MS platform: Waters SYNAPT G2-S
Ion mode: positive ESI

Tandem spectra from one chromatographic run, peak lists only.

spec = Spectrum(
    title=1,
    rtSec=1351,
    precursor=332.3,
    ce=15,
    msms=[(53.5, 3), (58.1, 3), (91.1, 30), (92.1, 5), (103.0, 3), (143.4, 6), (240.3, 55), (241.3, 15), (322.2, 3), (332.3, 100)]
)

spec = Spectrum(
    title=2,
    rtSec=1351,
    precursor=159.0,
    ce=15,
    msms=[(68.6, 49), (77.0, 58), (79.9, 35), (99.2, 36), (100.1, 21), (101.0, 18), (141.0, 26), (152.3, 100), (159.0, 44)]
)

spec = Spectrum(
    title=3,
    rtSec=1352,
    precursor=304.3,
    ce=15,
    msms=[(50.7, 7), (57.6, 7), (91.1, 27), (91.1, 29), (121.7, 7), (180.9, 7), (212.2, 57), (280.7, 12), (288.2, 13), (304.3, 100)]
)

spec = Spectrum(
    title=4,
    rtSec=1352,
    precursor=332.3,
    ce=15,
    msms=[(58.1, 3), (91.1, 28), (92.1, 7), (138.9, 4), (163.0, 3), (219.0, 2), (240.3, 61), (241.3, 9), (261.1, 3), (332.3, 100)]
)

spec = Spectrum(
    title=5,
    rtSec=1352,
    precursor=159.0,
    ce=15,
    msms=[(55.3, 55), (117.8, 57), (136.0, 60), (141.6, 100)]
)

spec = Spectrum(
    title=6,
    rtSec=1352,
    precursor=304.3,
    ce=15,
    msms=[(91.1, 57), (96.3, 12), (169.1, 16), (212.2, 19), (212.2, 100), (213.2, 52), (253.0, 17), (279.1, 15), (304.3, 77), (304.3, 54)]
)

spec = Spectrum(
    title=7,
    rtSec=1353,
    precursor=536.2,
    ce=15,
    msms=[(56.2, 17), (147.1, 44), (209.1, 16), (265.0, 18), (281.0, 26), (281.0, 100), (282.0, 43), (283.0, 20), (327.0, 16), (341.0, 25)]
)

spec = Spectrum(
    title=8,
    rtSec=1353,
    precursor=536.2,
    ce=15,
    msms=[(147.1, 27), (149.0, 16), (281.0, 100), (282.0, 30), (283.0, 22), (327.0, 15), (328.0, 17), (329.0, 11), (415.0, 18), (456.3, 12)]
)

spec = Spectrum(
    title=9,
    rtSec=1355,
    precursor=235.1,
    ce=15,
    msms=[(51.7, 91), (53.8, 63), (71.0, 61), (76.7, 100), (115.5, 87), (157.0, 59), (190.2, 62), (191.5, 66), (211.2, 61), (221.9, 76)]
)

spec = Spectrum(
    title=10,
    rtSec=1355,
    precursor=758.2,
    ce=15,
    msms=[(147.1, 27), (207.0, 18), (221.1, 26), (281.0, 100), (282.0, 25), (283.0, 20), (341.0, 45), (355.1, 25), (429.1, 24), (758.2, 17)]
)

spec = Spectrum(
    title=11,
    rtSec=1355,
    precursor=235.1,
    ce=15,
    msms=[(52.8, 11), (71.6, 10), (90.9, 100), (90.9, 65), (96.4, 16), (128.1, 14), (145.3, 12), (233.1, 19), (235.1, 19)]
)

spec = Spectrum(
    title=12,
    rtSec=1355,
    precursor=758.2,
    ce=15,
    msms=[(147.1, 28), (221.1, 20), (267.0, 16), (281.0, 100), (282.0, 46), (341.0, 47), (342.0, 20), (355.1, 19), (429.1, 17), (758.2, 35)]
)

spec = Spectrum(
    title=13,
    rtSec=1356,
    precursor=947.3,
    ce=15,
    msms=[(128.7, 77), (161.0, 100), (184.4, 87), (322.7, 88), (492.8, 80), (541.7, 76), (561.5, 84), (565.7, 86), (718.3, 99), (922.3, 91)]
)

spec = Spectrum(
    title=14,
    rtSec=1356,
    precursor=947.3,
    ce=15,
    msms=[(266.1, 68), (293.9, 61), (351.8, 64), (525.9, 73), (539.3, 83), (692.8, 76), (716.1, 92), (778.3, 100), (826.9, 65), (947.3, 66)]
)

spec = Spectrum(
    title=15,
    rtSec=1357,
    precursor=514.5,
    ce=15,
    msms=[(53.9, 18), (79.9, 16), (80.1, 14), (135.4, 14), (240.3, 17), (384.8, 16), (422.5, 48), (423.5, 18), (428.6, 14), (514.5, 100)]
)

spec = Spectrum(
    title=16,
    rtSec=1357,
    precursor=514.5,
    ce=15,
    msms=[(240.3, 8), (240.3, 12), (240.3, 8), (294.5, 8), (422.5, 54), (423.5, 27), (451.1, 10), (469.1, 8), (514.5, 100), (514.5, 24)]
)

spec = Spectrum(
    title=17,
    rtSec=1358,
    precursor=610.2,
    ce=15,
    msms=[(73.0, 14), (147.1, 14), (221.1, 37), (267.0, 61), (281.0, 46), (355.1, 100), (356.1, 24), (357.1, 20), (401.0, 17), (610.2, 15)]
)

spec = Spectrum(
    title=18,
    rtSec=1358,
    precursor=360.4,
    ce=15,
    msms=[(52.0, 8), (91.1, 36), (180.4, 5), (264.6, 4), (268.3, 84), (287.6, 4), (294.0, 5), (300.7, 4), (360.4, 100), (360.6, 8)]
)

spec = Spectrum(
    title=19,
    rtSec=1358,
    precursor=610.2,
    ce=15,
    msms=[(73.0, 16), (221.1, 54), (267.0, 71), (268.0, 29), (281.0, 46), (355.1, 100), (356.1, 41), (357.1, 17), (401.0, 19), (610.2, 18)]
)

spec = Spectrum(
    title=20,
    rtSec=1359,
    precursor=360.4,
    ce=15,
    msms=[(72.6, 3), (91.1, 23), (92.1, 4), (127.7, 4), (268.3, 42), (269.3, 16), (270.3, 6), (283.2, 5), (311.9, 5), (360.4, 100)]
)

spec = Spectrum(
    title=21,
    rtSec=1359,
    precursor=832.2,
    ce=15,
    msms=[(147.1, 13), (207.0, 20), (221.1, 26), (267.0, 19), (281.0, 30), (341.0, 21), (355.1, 100), (356.1, 21), (415.0, 11), (832.2, 14)]
)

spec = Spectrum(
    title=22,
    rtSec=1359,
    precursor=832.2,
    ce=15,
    msms=[(73.0, 24), (147.1, 19), (221.1, 39), (267.0, 29), (281.0, 66), (341.0, 26), (355.1, 100), (356.1, 39), (357.1, 31), (832.2, 37)]
)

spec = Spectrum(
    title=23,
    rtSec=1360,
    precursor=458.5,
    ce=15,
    msms=[(116.8, 24), (147.1, 30), (212.2, 40), (214.3, 23), (244.9, 27), (340.6, 26), (351.8, 35), (366.4, 60), (458.5, 29), (458.5, 100)]
)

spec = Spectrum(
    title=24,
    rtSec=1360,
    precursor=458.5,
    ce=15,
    msms=[(54.2, 13), (196.8, 11), (208.5, 7), (212.2, 44), (250.5, 8), (366.4, 60), (366.4, 14), (367.4, 13), (390.4, 8), (458.5, 100)]
)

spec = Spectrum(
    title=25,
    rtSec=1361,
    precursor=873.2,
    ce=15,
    msms=[(101.7, 70), (313.4, 77), (324.5, 72), (370.9, 100), (406.1, 71), (419.5, 85), (632.2, 84), (669.9, 71), (689.5, 86), (870.2, 94)]
)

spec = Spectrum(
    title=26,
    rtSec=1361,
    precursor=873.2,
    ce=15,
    msms=[(315.5, 73), (342.0, 59), (359.6, 77), (387.8, 73), (446.0, 76), (475.5, 66), (528.5, 60), (539.9, 67), (572.6, 100), (852.4, 70)]
)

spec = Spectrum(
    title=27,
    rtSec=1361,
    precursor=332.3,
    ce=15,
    msms=[(91.1, 24), (92.1, 5), (94.4, 3), (114.8, 3), (177.0, 3), (219.0, 3), (240.3, 42), (241.3, 15), (261.1, 3), (332.3, 100)]
)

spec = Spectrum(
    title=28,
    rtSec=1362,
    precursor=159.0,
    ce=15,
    msms=[(63.4, 100), (65.5, 26), (67.8, 23), (87.0, 28), (112.1, 24), (153.1, 27)]
)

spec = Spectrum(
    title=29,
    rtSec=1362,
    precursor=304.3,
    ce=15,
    msms=[(91.1, 41), (116.1, 12), (125.5, 13), (200.8, 17), (212.2, 27), (212.2, 34), (213.2, 13), (213.2, 22), (299.6, 22), (304.3, 100)]
)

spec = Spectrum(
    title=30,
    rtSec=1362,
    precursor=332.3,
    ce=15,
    msms=[(91.1, 29), (92.1, 4), (177.0, 4), (240.3, 68), (241.3, 11), (332.3, 100)]
)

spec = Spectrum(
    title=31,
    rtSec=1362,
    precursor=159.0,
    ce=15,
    msms=[(87.0, 62), (103.0, 35), (111.0, 40), (147.0, 100)]
)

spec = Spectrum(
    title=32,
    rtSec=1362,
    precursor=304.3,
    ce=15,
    msms=[(59.1, 10), (62.5, 8), (91.1, 39), (138.9, 9), (212.2, 14), (212.2, 93), (214.2, 10), (235.1, 14), (304.3, 100), (304.3, 24)]
)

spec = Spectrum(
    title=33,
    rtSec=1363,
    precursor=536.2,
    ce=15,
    msms=[(91.8, 16), (130.0, 15), (207.0, 15), (265.0, 20), (281.0, 100), (283.0, 21), (327.0, 21), (415.0, 46), (421.2, 15), (459.8, 16)]
)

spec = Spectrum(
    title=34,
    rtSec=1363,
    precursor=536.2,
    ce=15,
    msms=[(147.1, 44), (207.0, 22), (249.0, 21), (265.0, 25), (281.0, 100), (282.0, 41), (327.0, 32), (341.0, 18), (415.0, 24), (532.1, 22)]
)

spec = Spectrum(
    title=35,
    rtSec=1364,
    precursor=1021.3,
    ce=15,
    msms=[(65.6, 57), (178.9, 81), (241.9, 71), (378.0, 52), (405.8, 51), (811.7, 53), (949.3, 53), (965.2, 100), (975.9, 66), (1014.8, 55)]
)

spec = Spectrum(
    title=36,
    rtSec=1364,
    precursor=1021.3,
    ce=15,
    msms=[(306.0, 64), (386.0, 69), (422.8, 82), (512.3, 65), (722.8, 65), (782.5, 67), (801.8, 100), (804.3, 60), (832.7, 87), (966.7, 69)]
)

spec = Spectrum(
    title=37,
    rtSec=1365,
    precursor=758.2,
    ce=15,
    msms=[(147.1, 27), (207.0, 23), (221.1, 28), (281.0, 100), (282.0, 34), (283.0, 18), (341.0, 49), (342.0, 19), (429.1, 17), (758.2, 18)]
)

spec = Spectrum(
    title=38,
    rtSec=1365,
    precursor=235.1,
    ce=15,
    msms=[(119.6, 100), (130.3, 49), (130.7, 24), (136.8, 46), (139.9, 32), (148.7, 62), (186.4, 45), (195.9, 29), (231.6, 30), (232.1, 25)]
)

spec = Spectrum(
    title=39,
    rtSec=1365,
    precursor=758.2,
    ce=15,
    msms=[(147.1, 15), (207.0, 14), (221.1, 17), (281.0, 100), (282.0, 32), (327.0, 16), (341.0, 44), (342.0, 15), (429.1, 17), (758.2, 25)]
)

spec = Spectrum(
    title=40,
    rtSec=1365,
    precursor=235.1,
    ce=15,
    msms=[(117.3, 62), (121.4, 47), (139.8, 94), (143.2, 69), (151.3, 50), (157.0, 59), (186.0, 44), (217.0, 100), (235.1, 78)]
)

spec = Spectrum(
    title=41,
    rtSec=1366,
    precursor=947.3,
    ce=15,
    msms=[(171.5, 93), (261.1, 69), (364.8, 100), (375.2, 70), (404.7, 61), (428.9, 61), (622.5, 89), (698.2, 59), (774.7, 59), (886.1, 69)]
)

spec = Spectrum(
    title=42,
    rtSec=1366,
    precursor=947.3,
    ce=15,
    msms=[(179.0, 39), (241.0, 100), (326.0, 36), (415.1, 39), (574.5, 39), (685.7, 42), (763.4, 47), (822.0, 55), (876.9, 59), (947.3, 41)]
)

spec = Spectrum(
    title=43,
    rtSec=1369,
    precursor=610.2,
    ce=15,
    msms=[(73.0, 23), (147.1, 28), (221.1, 34), (221.1, 23), (267.0, 73), (281.0, 38), (355.1, 100), (356.1, 34), (357.1, 23), (401.0, 19)]
)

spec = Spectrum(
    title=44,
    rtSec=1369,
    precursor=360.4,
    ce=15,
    msms=[(91.1, 12), (151.7, 3), (216.4, 3), (224.9, 2), (262.1, 3), (268.3, 11), (268.3, 13), (269.3, 8), (317.5, 2), (360.4, 100)]
)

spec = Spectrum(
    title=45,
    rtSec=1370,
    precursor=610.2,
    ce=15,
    msms=[(147.1, 16), (221.1, 40), (267.0, 54), (281.0, 28), (282.0, 17), (355.1, 100), (356.1, 19), (357.1, 22), (401.0, 20), (610.2, 19)]
)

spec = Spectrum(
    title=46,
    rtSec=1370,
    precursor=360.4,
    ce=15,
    msms=[(91.1, 19), (230.5, 3), (268.3, 59), (268.3, 6), (269.3, 8), (304.2, 4), (312.6, 4), (327.0, 4), (355.9, 3), (360.4, 100)]
)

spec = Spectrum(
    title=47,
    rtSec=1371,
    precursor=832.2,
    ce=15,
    msms=[(147.1, 19), (207.0, 21), (221.1, 44), (267.0, 15), (281.0, 68), (341.0, 27), (355.1, 100), (356.1, 43), (357.1, 20), (832.2, 18)]
)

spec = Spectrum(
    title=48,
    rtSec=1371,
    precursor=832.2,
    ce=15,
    msms=[(147.1, 20), (221.1, 37), (267.0, 33), (281.0, 74), (282.0, 29), (327.0, 14), (341.0, 25), (355.1, 100), (356.1, 26), (832.2, 38)]
)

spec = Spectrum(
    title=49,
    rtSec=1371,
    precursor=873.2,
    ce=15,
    msms=[(57.4, 64), (149.1, 77), (149.4, 89), (236.8, 71), (256.8, 62), (312.5, 68), (316.9, 62), (514.6, 72), (544.9, 60), (699.2, 100)]
)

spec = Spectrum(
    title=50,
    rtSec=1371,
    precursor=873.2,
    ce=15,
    msms=[(217.4, 58), (311.5, 69), (418.6, 86), (420.5, 59), (540.7, 94), (552.0, 53), (679.4, 100), (688.5, 81), (749.3, 57), (820.8, 62)]
)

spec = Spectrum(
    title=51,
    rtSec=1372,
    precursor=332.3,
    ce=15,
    msms=[(91.1, 26), (92.1, 3), (109.7, 3), (138.9, 3), (146.8, 4), (163.0, 3), (240.3, 53), (241.3, 13), (242.3, 3), (332.3, 100)]
)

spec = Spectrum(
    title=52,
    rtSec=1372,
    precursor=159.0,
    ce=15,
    msms=[(55.9, 35), (59.1, 14), (94.2, 17), (96.2, 100), (107.5, 15), (108.2, 46), (115.0, 37), (120.7, 20), (125.8, 24), (131.0, 15)]
)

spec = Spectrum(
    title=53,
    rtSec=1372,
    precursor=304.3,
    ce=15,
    msms=[(91.1, 83), (172.4, 9), (188.1, 13), (191.0, 14), (198.2, 16), (201.1, 8), (212.2, 47), (288.5, 9), (304.3, 100), (304.3, 36)]
)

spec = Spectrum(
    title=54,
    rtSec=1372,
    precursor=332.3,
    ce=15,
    msms=[(91.1, 33), (92.1, 4), (182.0, 2), (201.0, 3), (219.0, 2), (240.3, 56), (241.3, 11), (241.3, 4), (271.9, 2), (332.3, 100)]
)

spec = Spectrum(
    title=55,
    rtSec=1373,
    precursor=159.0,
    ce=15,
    msms=[(50.2, 28), (71.6, 52), (82.0, 39), (100.0, 30), (103.0, 76), (104.0, 100), (146.1, 28)]
)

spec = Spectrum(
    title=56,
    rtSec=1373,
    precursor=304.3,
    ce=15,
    msms=[(91.1, 35), (103.8, 4), (121.7, 5), (212.1, 4), (212.1, 4), (212.2, 86), (213.2, 3), (236.1, 5), (249.1, 7), (304.3, 100)]
)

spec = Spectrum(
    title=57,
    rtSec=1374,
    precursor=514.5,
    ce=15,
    msms=[(81.9, 9), (89.2, 11), (143.3, 9), (240.3, 29), (417.0, 9), (418.1, 11), (422.5, 33), (423.5, 14), (460.0, 10), (514.5, 100)]
)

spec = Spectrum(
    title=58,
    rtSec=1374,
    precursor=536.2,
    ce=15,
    msms=[(147.1, 13), (148.1, 12), (207.0, 23), (281.0, 22), (281.0, 100), (282.0, 45), (327.0, 20), (328.0, 15), (339.6, 14), (415.0, 25)]
)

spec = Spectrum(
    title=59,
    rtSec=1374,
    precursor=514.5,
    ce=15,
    msms=[(65.1, 5), (106.7, 5), (226.2, 6), (240.3, 21), (240.3, 13), (350.8, 5), (422.5, 11), (422.5, 38), (423.5, 17), (514.5, 100)]
)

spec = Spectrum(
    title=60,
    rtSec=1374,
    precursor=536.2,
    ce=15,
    msms=[(73.0, 14), (147.1, 20), (221.1, 16), (249.0, 14), (265.0, 13), (281.0, 100), (282.0, 11), (283.0, 28), (327.0, 11), (328.0, 15)]
)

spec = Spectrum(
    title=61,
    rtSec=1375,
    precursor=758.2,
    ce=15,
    msms=[(147.1, 15), (207.0, 16), (221.1, 22), (281.0, 100), (282.0, 24), (327.0, 17), (341.0, 40), (342.0, 14), (415.0, 20), (758.2, 15)]
)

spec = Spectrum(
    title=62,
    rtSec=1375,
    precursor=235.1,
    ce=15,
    msms=[(54.2, 57), (68.4, 88), (105.4, 91), (124.2, 53), (125.4, 65), (138.4, 44), (138.9, 59), (157.0, 74), (165.2, 67), (191.0, 100)]
)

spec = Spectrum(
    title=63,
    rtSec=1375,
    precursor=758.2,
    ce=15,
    msms=[(147.1, 31), (207.0, 22), (221.1, 39), (281.0, 100), (282.0, 50), (341.0, 48), (355.1, 18), (415.0, 20), (430.1, 16), (503.1, 16)]
)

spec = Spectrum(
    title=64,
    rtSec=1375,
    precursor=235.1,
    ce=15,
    msms=[(52.9, 79), (56.0, 62), (66.7, 100), (75.6, 44), (133.2, 65), (135.0, 82), (157.0, 85), (203.0, 74), (211.7, 59)]
)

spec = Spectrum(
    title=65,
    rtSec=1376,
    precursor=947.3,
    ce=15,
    msms=[(58.7, 63), (63.2, 61), (185.4, 94), (215.1, 64), (319.4, 61), (340.9, 59), (512.3, 100), (608.6, 65), (610.6, 65), (865.3, 75)]
)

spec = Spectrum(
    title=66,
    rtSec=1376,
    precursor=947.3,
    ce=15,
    msms=[(121.6, 77), (126.1, 60), (134.4, 79), (198.0, 82), (217.2, 59), (389.4, 69), (522.6, 57), (649.0, 83), (652.6, 100), (706.3, 75)]
)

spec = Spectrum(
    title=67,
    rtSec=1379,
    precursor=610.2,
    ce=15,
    msms=[(147.1, 31), (221.1, 58), (267.0, 70), (269.0, 18), (281.0, 65), (281.1, 24), (327.0, 24), (355.1, 100), (356.1, 38), (401.0, 19)]
)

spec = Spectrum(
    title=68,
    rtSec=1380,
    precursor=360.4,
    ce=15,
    msms=[(91.1, 11), (92.1, 5), (113.0, 7), (140.7, 5), (268.3, 52), (269.3, 5), (269.3, 8), (288.5, 4), (323.0, 5), (360.4, 100)]
)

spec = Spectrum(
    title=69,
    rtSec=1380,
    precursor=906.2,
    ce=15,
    msms=[(73.0, 28), (221.1, 53), (267.0, 36), (281.0, 49), (282.0, 27), (341.0, 100), (355.1, 99), (356.1, 43), (429.1, 94), (430.1, 35)]
)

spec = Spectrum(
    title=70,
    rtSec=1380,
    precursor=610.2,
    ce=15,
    msms=[(73.0, 16), (147.1, 16), (221.1, 40), (267.0, 63), (268.0, 15), (281.0, 41), (355.1, 100), (356.1, 35), (357.1, 18), (401.0, 20)]
)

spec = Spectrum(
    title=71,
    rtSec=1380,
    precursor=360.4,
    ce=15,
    msms=[(91.1, 13), (91.2, 7), (92.1, 9), (214.8, 9), (243.6, 7), (268.3, 76), (269.3, 27), (271.0, 10), (360.4, 100), (360.4, 29)]
)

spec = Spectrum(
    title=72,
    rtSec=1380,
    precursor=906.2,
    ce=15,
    msms=[(147.1, 37), (221.1, 48), (281.0, 73), (341.0, 48), (343.0, 21), (355.1, 100), (356.1, 18), (429.1, 68), (430.1, 25), (906.2, 38)]
)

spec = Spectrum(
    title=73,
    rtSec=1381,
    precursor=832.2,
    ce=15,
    msms=[(73.0, 13), (207.0, 14), (221.1, 31), (281.0, 56), (282.0, 22), (341.0, 18), (355.1, 100), (356.1, 19), (415.0, 13), (832.2, 19)]
)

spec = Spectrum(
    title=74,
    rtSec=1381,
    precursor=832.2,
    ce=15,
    msms=[(221.1, 46), (267.0, 35), (281.0, 82), (282.0, 23), (327.0, 23), (341.0, 31), (355.1, 100), (356.1, 23), (429.1, 13), (832.2, 36)]
)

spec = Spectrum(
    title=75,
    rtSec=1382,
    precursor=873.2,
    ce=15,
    msms=[(80.6, 59), (88.0, 47), (90.0, 55), (133.8, 48), (147.6, 100), (491.4, 62), (559.1, 47), (687.8, 48), (718.7, 53), (815.9, 65)]
)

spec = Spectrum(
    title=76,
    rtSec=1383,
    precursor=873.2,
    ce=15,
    msms=[(109.1, 69), (179.0, 71), (232.0, 73), (255.7, 78), (339.0, 69), (340.0, 100), (341.0, 69), (342.3, 80), (445.5, 78), (554.0, 73)]
)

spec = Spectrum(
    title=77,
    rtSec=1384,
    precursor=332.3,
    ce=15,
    msms=[(91.1, 25), (92.1, 3), (123.0, 3), (138.9, 2), (225.7, 2), (240.3, 49), (241.3, 8), (241.3, 3), (307.5, 2), (332.3, 100)]
)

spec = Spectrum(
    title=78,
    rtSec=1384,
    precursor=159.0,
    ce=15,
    msms=[(51.0, 21), (68.5, 30), (72.2, 100), (110.1, 37), (117.0, 37), (124.3, 30), (136.0, 33), (136.1, 18), (141.0, 20)]
)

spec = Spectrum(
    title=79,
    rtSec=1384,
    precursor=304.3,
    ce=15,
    msms=[(59.1, 14), (91.1, 49), (153.0, 11), (157.0, 23), (191.0, 16), (212.2, 78), (212.2, 99), (289.2, 13), (304.3, 52), (304.3, 100)]
)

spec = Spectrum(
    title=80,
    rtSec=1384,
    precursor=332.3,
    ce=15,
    msms=[(91.1, 27), (157.0, 3), (240.3, 49), (241.3, 8), (332.3, 100)]
)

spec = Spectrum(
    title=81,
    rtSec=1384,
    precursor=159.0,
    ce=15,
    msms=[(63.0, 35), (85.0, 100), (101.0, 45), (117.0, 34), (120.4, 88), (159.0, 65)]
)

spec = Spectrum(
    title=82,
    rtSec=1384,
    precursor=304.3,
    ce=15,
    msms=[(91.1, 56), (91.1, 7), (92.1, 10), (92.1, 7), (135.2, 7), (198.4, 8), (212.2, 28), (213.5, 13), (214.2, 10), (304.3, 100)]
)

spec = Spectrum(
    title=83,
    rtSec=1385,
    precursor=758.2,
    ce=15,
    msms=[(147.1, 16), (207.0, 14), (281.0, 100), (282.0, 16), (341.0, 57), (342.0, 15), (355.1, 24), (415.0, 19), (429.1, 19), (758.2, 29)]
)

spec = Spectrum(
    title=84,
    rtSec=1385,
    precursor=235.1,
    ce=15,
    msms=[(85.4, 43), (88.4, 75), (102.8, 46), (128.1, 93), (134.0, 61), (171.8, 46), (175.8, 66), (187.0, 67), (202.9, 44), (235.1, 100)]
)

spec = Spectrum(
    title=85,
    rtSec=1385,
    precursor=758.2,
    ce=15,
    msms=[(221.1, 20), (281.0, 100), (282.0, 14), (283.0, 16), (341.0, 45), (355.1, 22), (415.0, 18), (429.1, 21), (503.1, 15), (758.2, 25)]
)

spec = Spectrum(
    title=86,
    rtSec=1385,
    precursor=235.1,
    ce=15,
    msms=[(53.7, 44), (59.4, 30), (69.4, 21), (87.8, 27), (166.1, 16), (192.1, 24), (201.1, 16), (208.3, 20), (231.0, 100), (235.1, 24)]
)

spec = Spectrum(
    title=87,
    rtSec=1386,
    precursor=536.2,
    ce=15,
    msms=[(147.1, 16), (221.1, 18), (281.0, 100), (282.0, 34), (327.0, 25), (341.0, 14), (415.0, 16), (416.0, 17), (438.7, 18), (503.1, 20)]
)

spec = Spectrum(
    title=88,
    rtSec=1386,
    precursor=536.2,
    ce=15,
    msms=[(147.1, 25), (281.0, 100), (282.0, 14), (283.0, 14), (327.0, 11), (327.0, 18), (341.0, 13), (406.1, 11), (415.0, 19), (503.1, 10)]
)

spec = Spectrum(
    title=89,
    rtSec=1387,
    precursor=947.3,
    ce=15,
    msms=[(164.1, 72), (252.6, 100), (343.7, 91), (361.2, 65), (452.9, 90), (459.6, 80), (685.6, 91), (867.2, 88), (874.6, 73), (887.2, 71)]
)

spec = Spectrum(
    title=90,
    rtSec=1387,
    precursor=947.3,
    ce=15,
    msms=[(111.6, 55), (208.8, 81), (236.4, 60), (341.1, 53), (380.3, 54), (448.7, 52), (515.9, 76), (554.4, 52), (616.5, 62), (821.9, 100)]
)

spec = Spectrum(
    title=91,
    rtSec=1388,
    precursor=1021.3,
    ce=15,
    msms=[(251.7, 73), (402.8, 81), (556.6, 74), (750.4, 82), (828.3, 100), (868.7, 72), (877.9, 76), (944.1, 85), (945.1, 73), (985.6, 85)]
)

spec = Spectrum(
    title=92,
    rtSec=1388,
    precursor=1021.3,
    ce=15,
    msms=[(78.8, 87), (260.7, 64), (352.7, 85), (479.7, 100), (509.2, 100), (523.9, 84), (612.4, 61), (768.0, 65), (916.5, 68), (1011.1, 65)]
)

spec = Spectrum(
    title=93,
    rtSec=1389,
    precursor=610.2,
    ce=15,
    msms=[(73.0, 14), (221.1, 15), (221.1, 21), (267.0, 46), (281.0, 32), (282.0, 14), (355.1, 100), (356.1, 23), (357.1, 24), (401.0, 26)]
)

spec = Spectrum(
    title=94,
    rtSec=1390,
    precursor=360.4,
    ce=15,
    msms=[(91.1, 23), (92.1, 5), (115.3, 2), (157.9, 3), (158.1, 2), (221.1, 2), (225.7, 10), (268.3, 51), (286.0, 4), (360.4, 100)]
)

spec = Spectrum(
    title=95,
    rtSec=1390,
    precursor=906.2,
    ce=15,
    msms=[(147.1, 50), (207.0, 23), (221.1, 77), (281.0, 67), (341.0, 75), (342.0, 24), (343.0, 32), (355.1, 94), (356.1, 32), (429.1, 100)]
)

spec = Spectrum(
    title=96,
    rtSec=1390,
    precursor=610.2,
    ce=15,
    msms=[(147.1, 16), (221.1, 29), (267.0, 81), (268.0, 16), (281.0, 42), (327.0, 20), (355.1, 100), (356.1, 37), (357.1, 33), (401.0, 21)]
)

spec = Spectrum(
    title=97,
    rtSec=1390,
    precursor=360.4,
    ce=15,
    msms=[(70.8, 4), (91.1, 7), (119.1, 4), (145.1, 3), (268.3, 44), (269.3, 6), (301.7, 3), (322.3, 6), (326.1, 4), (360.4, 100)]
)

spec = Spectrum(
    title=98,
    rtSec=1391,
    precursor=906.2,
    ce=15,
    msms=[(207.0, 35), (221.1, 60), (267.0, 27), (281.0, 58), (341.0, 53), (342.0, 28), (355.1, 100), (356.1, 24), (429.1, 47), (906.2, 43)]
)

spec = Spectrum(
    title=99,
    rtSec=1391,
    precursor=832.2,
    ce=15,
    msms=[(221.1, 49), (267.0, 16), (281.0, 52), (282.0, 26), (328.0, 11), (341.0, 32), (355.1, 100), (356.1, 31), (415.0, 15), (832.2, 30)]
)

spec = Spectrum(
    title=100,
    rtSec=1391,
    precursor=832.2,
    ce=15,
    msms=[(147.1, 21), (221.1, 55), (267.0, 25), (281.0, 75), (282.0, 27), (341.0, 35), (355.1, 100), (356.1, 31), (401.0, 18), (832.2, 27)]
)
